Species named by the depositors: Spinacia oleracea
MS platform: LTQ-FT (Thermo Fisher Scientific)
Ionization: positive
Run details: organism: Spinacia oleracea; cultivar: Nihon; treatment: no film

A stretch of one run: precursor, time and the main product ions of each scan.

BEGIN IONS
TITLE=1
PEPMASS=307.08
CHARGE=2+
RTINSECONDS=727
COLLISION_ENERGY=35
355.10 999
298.56 998
130.12 875
484.04 511
275.64 472
269.61 372
242.69 332
538.11 141
409.05 138
380.99 76
231.16 35
466.01 28
260.56 19
179.06 19
246.51 17
356.09 17
177.13 17
162.24 16
END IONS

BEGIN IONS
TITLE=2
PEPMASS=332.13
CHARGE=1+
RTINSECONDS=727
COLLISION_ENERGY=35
314.13 999
170.12 85
152.21 85
108.22 34
136.14 25
END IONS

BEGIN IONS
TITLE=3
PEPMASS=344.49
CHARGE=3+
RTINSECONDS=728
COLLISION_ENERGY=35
402.32 999
388.38 394
229.15 260
320.66 229
450.68 159
132.17 74
451.28 59
301.00 53
306.73 52
326.11 51
393.35 49
321.29 40
195.28 38
330.07 32
392.08 31
640.32 30
230.15 28
268.63 28
END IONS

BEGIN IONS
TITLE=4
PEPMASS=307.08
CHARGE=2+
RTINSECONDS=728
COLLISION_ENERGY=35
355.05 999
130.17 981
298.54 879
484.04 631
275.61 549
269.58 398
242.72 312
409.10 161
538.09 142
381.04 75
485.08 39
356.02 36
260.84 35
231.11 35
299.20 29
290.13 26
466.14 23
177.14 19
END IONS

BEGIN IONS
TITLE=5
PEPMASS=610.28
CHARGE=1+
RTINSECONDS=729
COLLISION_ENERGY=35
397.20 999
448.14 968
577.20 238
398.25 226
449.17 221
195.10 171
365.17 132
436.16 125
368.16 108
236.12 88
578.23 82
366.25 55
174.21 32
592.27 29
434.18 28
437.25 27
224.18 25
369.24 24
END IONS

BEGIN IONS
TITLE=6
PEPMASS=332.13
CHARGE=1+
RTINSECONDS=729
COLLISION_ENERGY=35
314.10 999
170.09 81
152.17 77
136.13 30
108.17 20
END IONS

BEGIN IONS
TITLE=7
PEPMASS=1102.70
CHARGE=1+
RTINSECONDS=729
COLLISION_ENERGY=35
666.26 999
665.19 796
1084.55 448
1044.31 350
647.24 284
648.29 161
486.25 130
608.26 123
485.52 97
892.44 78
607.11 78
536.17 66
339.20 58
874.70 58
486.98 56
504.10 53
989.39 51
746.12 51
END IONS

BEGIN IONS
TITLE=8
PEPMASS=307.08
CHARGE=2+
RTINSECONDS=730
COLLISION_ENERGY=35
355.07 999
130.11 894
298.59 783
484.08 536
275.65 526
242.67 328
269.61 290
538.13 152
409.08 106
381.02 61
299.21 39
260.72 30
179.07 25
485.01 22
356.17 20
466.19 18
231.15 17
246.67 12
END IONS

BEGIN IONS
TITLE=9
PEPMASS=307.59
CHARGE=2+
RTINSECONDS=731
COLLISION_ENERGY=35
130.10 999
355.03 978
298.51 736
275.67 539
484.06 507
269.69 373
242.74 308
299.17 221
538.05 130
409.10 128
356.15 97
485.07 77
380.96 57
260.81 54
131.23 54
539.11 34
466.01 31
179.15 27
END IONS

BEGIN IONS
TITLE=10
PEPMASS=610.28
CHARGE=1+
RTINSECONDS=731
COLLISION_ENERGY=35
448.13 999
397.21 976
398.22 244
449.19 240
577.19 226
195.11 207
436.13 123
365.19 119
368.15 112
578.25 89
236.23 78
366.22 46
434.17 41
336.21 34
591.25 32
592.16 31
224.24 30
369.18 29
END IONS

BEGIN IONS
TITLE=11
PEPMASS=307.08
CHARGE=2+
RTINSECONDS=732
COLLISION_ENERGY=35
355.02 999
298.56 880
130.08 865
484.12 585
275.65 519
269.63 338
242.51 273
409.11 130
538.20 127
381.03 65
243.14 48
356.11 39
466.24 36
299.19 35
260.56 28
231.17 26
246.55 21
179.17 20
END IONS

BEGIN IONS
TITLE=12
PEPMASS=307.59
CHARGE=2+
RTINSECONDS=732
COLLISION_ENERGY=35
130.11 999
355.07 900
298.50 763
275.68 569
484.01 543
269.71 358
242.68 355
299.11 144
538.09 134
485.05 122
409.06 113
356.12 107
380.89 46
131.12 41
179.24 35
260.73 29
539.03 28
357.19 23
END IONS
